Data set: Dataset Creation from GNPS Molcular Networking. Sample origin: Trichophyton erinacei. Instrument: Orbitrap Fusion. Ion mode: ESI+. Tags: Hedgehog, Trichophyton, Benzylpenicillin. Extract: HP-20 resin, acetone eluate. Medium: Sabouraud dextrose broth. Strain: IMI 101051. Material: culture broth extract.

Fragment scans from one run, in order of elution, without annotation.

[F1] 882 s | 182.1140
msms = [(70.104, 11), (84.045, 7), (86.085, 46), (111.073, 100), (111.902, 8), (113.131, 9), (115.129, 6), (125.109, 14), (136.075, 10), (153.083, 85), (154.047, 18), (155.001, 9), (165.080, 92), (167.085, 10)]

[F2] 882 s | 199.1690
msms = [(67.939, 5), (86.080, 100), (136.157, 76), (137.134, 7), (143.078, 26), (153.030, 72), (154.094, 27), (154.956, 6), (156.181, 5), (170.063, 13), (171.140, 35), (172.153, 14), (181.121, 18), (182.111, 15)]

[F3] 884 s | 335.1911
msms = [(141.059, 3), (154.136, 3), (169.110, 8), (180.129, 4), (183.130, 4), (194.162, 100), (195.175, 9), (197.213, 10), (225.191, 6), (251.151, 11), (267.098, 3), (279.192, 3), (307.193, 19), (308.165, 4)]

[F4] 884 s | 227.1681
msms = [(86.123, 40), (95.090, 2), (114.154, 1), (123.087, 11), (131.147, 1), (157.995, 1), (171.017, 4), (172.041, 2), (182.189, 87), (183.065, 14), (184.125, 1), (199.170, 100), (200.196, 15), (210.116, 3)]

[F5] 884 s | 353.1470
msms = [(237.100, 53), (238.024, 12), (255.177, 10), (305.148, 13), (307.157, 16), (308.041, 9), (309.068, 11), (323.130, 11), (324.122, 28), (325.206, 100), (326.164, 11), (334.045, 37), (335.150, 77), (336.044, 9)]

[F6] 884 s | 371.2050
msms = [(212.167, 8), (269.147, 10), (297.262, 10), (309.123, 8), (311.200, 36), (312.146, 7), (315.078, 11), (325.223, 28), (326.177, 10), (342.226, 9), (343.168, 100), (344.170, 21), (352.175, 7), (353.214, 24)]

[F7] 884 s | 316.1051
msms = [(195.051, 14), (228.139, 7), (229.074, 4), (247.023, 9), (259.025, 3), (261.080, 28), (262.029, 8), (269.983, 2), (271.159, 7), (273.114, 72), (274.161, 19), (287.284, 9), (288.105, 100), (289.091, 25)]

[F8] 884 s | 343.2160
msms = [(197.049, 53), (212.045, 14), (230.095, 13), (255.228, 41), (258.009, 11), (265.254, 24), (297.197, 23), (297.973, 12), (299.203, 34), (307.179, 33), (315.168, 29), (316.191, 28), (325.183, 100), (326.208, 25)]

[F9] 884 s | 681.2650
msms = [(245.036, 15), (274.120, 11), (302.084, 12), (380.129, 28), (420.156, 8), (437.175, 41), (438.092, 11), (518.137, 100), (519.194, 30), (546.180, 14), (636.191, 23), (637.160, 17), (663.255, 30), (664.254, 18)]

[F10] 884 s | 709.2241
msms = [(545.291, 2), (578.073, 3), (595.217, 3), (663.196, 6), (664.232, 7), (672.235, 2), (673.218, 2), (680.465, 6), (681.198, 100), (682.151, 10), (683.053, 3), (690.177, 13), (691.341, 16), (692.164, 6)]

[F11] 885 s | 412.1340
msms = [(241.148, 56), (309.180, 99), (310.138, 16), (337.109, 100), (338.089, 19), (365.172, 8), (366.145, 9), (367.202, 6), (383.169, 23), (384.184, 40), (385.205, 8), (393.193, 23), (394.153, 27), (395.130, 8)]

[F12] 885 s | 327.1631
msms = [(214.027, 8), (214.931, 2), (241.111, 10), (242.045, 47), (243.063, 7), (259.098, 100), (260.034, 21), (270.990, 1), (297.144, 3), (298.204, 2), (299.091, 1), (307.928, 1), (309.102, 35), (310.086, 11)]

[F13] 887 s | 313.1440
msms = [(214.055, 24), (215.071, 3), (223.074, 1), (232.145, 6), (242.076, 100), (243.013, 16), (243.839, 2), (260.039, 17), (261.038, 3), (267.143, 1), (268.078, 1), (285.178, 1), (295.151, 84), (296.133, 18)]

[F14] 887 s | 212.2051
msms = [(84.062, 13), (86.077, 4), (126.157, 5), (144.044, 100), (156.016, 4), (157.138, 8), (184.018, 5), (185.174, 4), (186.064, 5), (204.954, 2), (206.150, 5), (207.117, 14), (208.042, 11), (208.915, 3)]

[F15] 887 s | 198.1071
msms = [(116.099, 2), (142.105, 2), (143.073, 20), (144.093, 4), (146.048, 1), (153.082, 2), (156.063, 13), (168.075, 1), (170.099, 99), (171.097, 100), (172.098, 8), (180.063, 3), (180.984, 1), (183.116, 1)]

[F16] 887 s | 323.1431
msms = [(182.138, 10), (194.159, 62), (195.082, 8), (198.080, 22), (249.195, 23), (267.075, 11), (277.157, 18), (278.078, 11), (279.098, 13), (294.137, 11), (295.147, 69), (296.095, 22), (305.145, 100), (306.111, 13)]

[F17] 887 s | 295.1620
msms = [(184.135, 17), (194.198, 14), (197.063, 13), (198.059, 35), (199.028, 10), (225.147, 12), (226.074, 64), (244.058, 17), (253.076, 12), (267.099, 100), (268.099, 20), (278.139, 18), (280.113, 42), (281.053, 11)]

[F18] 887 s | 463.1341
msms = [(291.083, 52), (292.057, 12), (342.136, 15), (388.107, 18), (389.079, 6), (416.269, 6), (417.151, 100), (418.144, 32), (419.156, 11), (434.181, 8), (435.221, 13), (444.169, 9), (445.157, 15), (446.120, 8)]

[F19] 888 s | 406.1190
msms = [(263.018, 12), (264.036, 2), (281.037, 3), (291.088, 100), (292.055, 25), (308.080, 2), (309.066, 16), (310.090, 4), (334.195, 2), (377.223, 3), (378.070, 7), (379.164, 2), (388.082, 19), (389.035, 5)]

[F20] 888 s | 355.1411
msms = [(224.107, 4), (237.199, 9), (266.155, 12), (277.044, 11), (281.170, 9), (297.098, 4), (308.998, 7), (311.068, 10), (325.037, 100), (326.053, 15), (327.078, 10), (336.070, 3), (337.085, 33), (338.101, 5)]

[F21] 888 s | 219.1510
msms = [(105.110, 5), (149.055, 6), (150.102, 11), (151.126, 89), (152.063, 7), (162.081, 8), (163.076, 7), (164.050, 4), (173.134, 8), (176.046, 4), (190.104, 10), (191.102, 100), (192.133, 7), (200.069, 4)]

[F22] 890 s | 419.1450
msms = [(262.102, 7), (263.091, 12), (273.083, 3), (290.104, 23), (291.140, 100), (292.127, 7), (308.136, 5), (309.089, 17), (356.089, 5), (373.141, 34), (374.110, 42), (375.110, 9), (402.069, 51), (403.054, 14)]

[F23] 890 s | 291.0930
msms = [(247.081, 13), (248.120, 2), (262.166, 6), (263.079, 100), (263.974, 10), (272.009, 1), (273.061, 6), (273.957, 2), (281.086, 21), (282.046, 3)]

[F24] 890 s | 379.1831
msms = [(135.087, 3), (243.097, 51), (244.118, 100), (245.105, 27), (259.088, 3), (275.105, 6), (291.144, 4), (318.112, 5), (319.122, 8), (336.177, 7), (344.141, 6), (361.122, 12), (362.119, 66), (363.092, 11)]

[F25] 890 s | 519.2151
msms = [(281.009, 15), (362.218, 16), (387.309, 25), (388.116, 86), (389.120, 37), (403.100, 18), (473.067, 41), (474.117, 14), (490.185, 20), (491.227, 52), (500.263, 78), (501.214, 100), (502.111, 27), (502.997, 19)]

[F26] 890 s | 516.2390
msms = [(385.101, 12), (387.084, 10), (422.302, 11), (456.114, 12), (468.197, 12), (470.263, 19), (471.260, 19), (472.055, 16), (480.229, 11), (486.293, 14), (488.172, 40), (489.135, 24), (498.188, 100), (499.221, 68)]

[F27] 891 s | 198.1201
msms = [(116.128, 1), (143.104, 23), (144.088, 2), (153.075, 1), (156.071, 13), (157.044, 1), (170.024, 100), (171.036, 83), (171.991, 11), (180.066, 3), (181.096, 2)]

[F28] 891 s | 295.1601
msms = [(197.087, 23), (198.059, 39), (216.077, 12), (225.111, 10), (226.009, 70), (226.972, 14), (244.075, 18), (253.070, 16), (267.124, 100), (268.069, 34), (277.120, 9), (278.055, 27), (280.044, 44), (281.063, 17)]

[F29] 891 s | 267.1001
msms = [(169.035, 4), (183.140, 17), (195.046, 8), (210.215, 7), (211.170, 6), (237.043, 5), (238.176, 6), (239.103, 100), (240.145, 11), (250.152, 4), (252.072, 8), (253.064, 4), (257.064, 25), (257.952, 3)]

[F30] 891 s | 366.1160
msms = [(209.083, 6), (237.067, 100), (238.033, 17), (254.072, 3), (255.066, 16), (256.028, 3), (291.113, 18), (296.123, 3), (319.158, 2), (320.122, 2), (337.135, 4), (338.089, 12), (347.149, 5), (348.103, 4)]

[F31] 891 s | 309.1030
msms = [(211.072, 11), (235.091, 5), (250.033, 22), (251.014, 3), (253.118, 7), (263.113, 27), (263.997, 3), (276.072, 3), (277.078, 2), (278.051, 33), (279.059, 13), (281.077, 100), (281.999, 7), (291.086, 21)]

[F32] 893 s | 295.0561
msms = [(97.005, 7), (115.048, 7), (127.025, 15), (133.023, 5), (145.053, 25), (163.052, 29), (199.037, 3), (217.083, 18), (223.075, 7), (241.004, 19), (259.047, 100), (267.165, 3), (276.336, 5), (277.045, 36)]

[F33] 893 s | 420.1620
msms = [(263.086, 9), (264.095, 12), (290.069, 9), (291.107, 53), (292.099, 100), (309.113, 12), (310.097, 17), (357.114, 9), (374.127, 44), (375.093, 45), (376.074, 8), (402.229, 9), (403.106, 65), (404.101, 14)]

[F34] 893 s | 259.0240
msms = [(84.973, 3), (97.053, 50), (115.017, 8), (127.002, 33), (131.066, 2), (145.056, 9), (157.028, 3), (181.105, 3), (193.107, 5), (195.081, 2), (199.056, 4), (211.006, 3), (223.029, 100), (241.012, 100)]

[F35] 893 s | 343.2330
msms = [(148.177, 6), (184.177, 9), (209.240, 7), (212.078, 5), (230.103, 46), (255.156, 100), (256.139, 11), (257.215, 8), (295.132, 12), (297.246, 7), (307.218, 25), (315.209, 16), (325.218, 60), (326.180, 7)]

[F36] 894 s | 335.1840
msms = [(137.993, 6), (169.160, 3), (180.128, 4), (183.063, 3), (194.136, 100), (195.116, 10), (197.181, 14), (222.151, 7), (225.143, 4), (251.130, 28), (267.201, 3), (279.236, 10), (307.230, 19), (317.195, 3)]

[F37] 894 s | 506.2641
msms = [(171.070, 4), (261.201, 6), (290.262, 2), (318.121, 57), (319.101, 7), (336.202, 7), (337.119, 2), (393.065, 2), (403.213, 55), (404.149, 11), (431.218, 100), (432.145, 19), (432.851, 2), (488.188, 9)]

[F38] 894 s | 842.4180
msms = [(559.230, 6), (601.261, 6), (627.369, 6), (628.284, 5), (654.410, 5), (711.316, 5), (714.359, 11), (729.361, 17), (730.417, 5), (771.379, 7), (814.414, 37), (815.462, 17), (824.383, 100), (825.440, 43)]

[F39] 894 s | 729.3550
msms = [(375.168, 3), (488.333, 2), (503.053, 2), (514.242, 5), (559.392, 2), (582.299, 4), (601.246, 8), (602.182, 3), (616.246, 10), (684.366, 5), (701.340, 34), (702.399, 7), (711.366, 100), (712.388, 35)]

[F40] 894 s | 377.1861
msms = [(148.088, 12), (184.112, 12), (230.126, 61), (243.167, 9), (274.114, 8), (289.155, 57), (290.111, 12), (329.160, 25), (331.240, 8), (341.198, 43), (342.206, 9), (349.232, 17), (359.205, 100), (360.198, 28)]

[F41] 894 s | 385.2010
msms = [(240.160, 4), (241.124, 5), (285.165, 56), (286.076, 19), (311.178, 6), (339.183, 29), (340.149, 18), (341.017, 5), (343.168, 21), (349.159, 6), (357.213, 100), (358.136, 27), (367.158, 16), (368.171, 12)]

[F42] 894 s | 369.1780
msms = [(194.198, 100), (203.129, 19), (210.064, 14), (228.105, 36), (231.149, 15), (243.184, 12), (257.183, 14), (285.180, 14), (323.134, 43), (324.088, 18), (339.092, 15), (341.226, 65), (342.152, 21), (351.171, 30)]

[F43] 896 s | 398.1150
msms = [(261.073, 9), (291.053, 4), (309.109, 66), (310.073, 8), (327.083, 17), (328.028, 3), (350.074, 100), (351.096, 18), (352.113, 15), (354.078, 4), (369.201, 4), (379.444, 3), (380.120, 53), (381.095, 12)]

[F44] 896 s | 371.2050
msms = [(269.125, 23), (281.018, 29), (293.148, 100), (311.182, 59), (323.159, 35), (324.183, 13), (325.098, 23), (326.112, 86), (327.263, 27), (335.155, 17), (343.132, 18), (352.166, 57), (353.134, 87), (354.137, 21)]

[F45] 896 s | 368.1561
msms = [(223.958, 20), (266.082, 87), (267.001, 58), (267.962, 17), (283.135, 20), (284.973, 18), (286.056, 14), (296.951, 23), (309.114, 22), (323.169, 48), (324.932, 22), (341.169, 29), (350.077, 55), (351.080, 100)]

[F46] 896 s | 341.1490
msms = [(198.108, 100), (199.088, 15), (226.039, 4), (241.056, 8), (242.083, 8), (243.071, 4), (267.118, 4), (295.166, 20), (296.108, 9), (297.136, 7), (298.132, 5), (313.194, 4), (323.170, 5), (326.118, 5)]

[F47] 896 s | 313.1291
msms = [(214.084, 22), (215.012, 4), (232.120, 7), (241.075, 6), (242.087, 100), (243.048, 19), (258.075, 3), (260.094, 16), (284.167, 5), (285.124, 6), (285.995, 6), (295.141, 85), (296.088, 18), (299.178, 4)]

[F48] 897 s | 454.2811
msms = [(239.176, 1), (313.205, 3), (314.218, 1), (341.176, 25), (342.280, 2), (352.205, 2), (409.218, 7), (410.310, 2), (426.290, 100), (427.244, 15), (436.264, 9), (437.348, 1)]

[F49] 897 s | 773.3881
msms = [(270.145, 11), (383.133, 28), (468.344, 24), (496.248, 53), (607.351, 10), (631.334, 32), (641.276, 13), (659.370, 100), (673.205, 10), (700.185, 12), (736.244, 10), (744.405, 10), (754.324, 59), (755.279, 35)]

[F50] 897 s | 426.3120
msms = [(188.061, 6), (211.227, 10), (239.126, 20), (296.074, 4), (313.221, 12), (324.252, 3), (341.185, 39), (342.138, 4), (352.242, 91), (353.212, 9), (381.214, 9), (408.433, 15), (409.314, 100), (410.365, 10)]

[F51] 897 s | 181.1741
msms = [(67.963, 6), (70.006, 13), (86.066, 44), (113.078, 22), (124.098, 8), (125.098, 40), (126.027, 3), (136.142, 9), (139.155, 6), (153.097, 100), (153.969, 13), (164.103, 3), (165.033, 31), (165.872, 2)]

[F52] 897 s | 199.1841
msms = [(68.038, 4), (86.020, 100), (136.097, 58), (137.100, 4), (143.063, 19), (153.106, 44), (154.130, 24), (156.104, 5), (170.055, 15), (171.092, 41), (172.103, 13), (180.201, 4), (181.196, 17), (182.129, 7)]

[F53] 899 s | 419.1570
msms = [(262.075, 8), (263.018, 13), (290.118, 23), (291.116, 100), (292.165, 5), (309.094, 17), (356.117, 5), (373.108, 34), (374.053, 39), (375.078, 10), (392.089, 6), (401.200, 6), (402.135, 45), (403.091, 11)]

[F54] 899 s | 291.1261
msms = [(235.098, 2), (247.084, 16), (248.124, 3), (262.101, 7), (263.050, 100), (264.071, 12), (273.105, 5), (274.043, 2), (281.105, 22), (282.042, 4)]

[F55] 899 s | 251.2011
msms = [(179.163, 3), (191.194, 30), (192.157, 4), (195.115, 11), (196.076, 2), (203.154, 3), (205.230, 27), (206.182, 5), (207.186, 8), (222.115, 2), (223.157, 3), (224.123, 3), (233.177, 100), (234.140, 16)]

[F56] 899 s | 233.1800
msms = [(135.075, 6), (148.117, 6), (149.119, 4), (159.190, 5), (176.183, 5), (177.113, 11), (178.127, 7), (179.134, 3), (191.188, 25), (192.157, 3), (203.182, 11), (205.205, 100), (206.211, 13), (215.206, 12)]

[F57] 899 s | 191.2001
msms = [(94.049, 2), (108.149, 10), (109.110, 3), (121.141, 5), (122.065, 4), (123.013, 5), (134.059, 17), (135.100, 100), (136.027, 11), (148.077, 3), (149.129, 17), (150.065, 2), (163.150, 2), (175.187, 6)]

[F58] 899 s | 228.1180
msms = [(128.093, 21), (144.069, 5), (146.091, 3), (157.031, 4), (159.081, 3), (172.109, 53), (182.109, 8), (186.140, 26), (200.143, 100), (201.179, 4), (210.129, 36), (211.126, 4), (213.148, 55), (214.070, 5)]

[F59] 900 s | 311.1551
msms = [(180.103, 1), (219.150, 3), (251.157, 1), (255.247, 2), (256.100, 1), (265.078, 7), (266.076, 4), (267.096, 3), (281.216, 1), (283.187, 51), (284.172, 4), (293.091, 100), (294.040, 25)]

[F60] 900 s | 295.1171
msms = [(115.106, 8), (127.051, 11), (133.033, 7), (145.026, 15), (163.029, 19), (198.931, 6), (217.124, 17), (241.009, 16), (259.067, 100), (266.112, 18), (267.172, 8), (268.147, 7), (277.124, 28), (284.089, 5)]
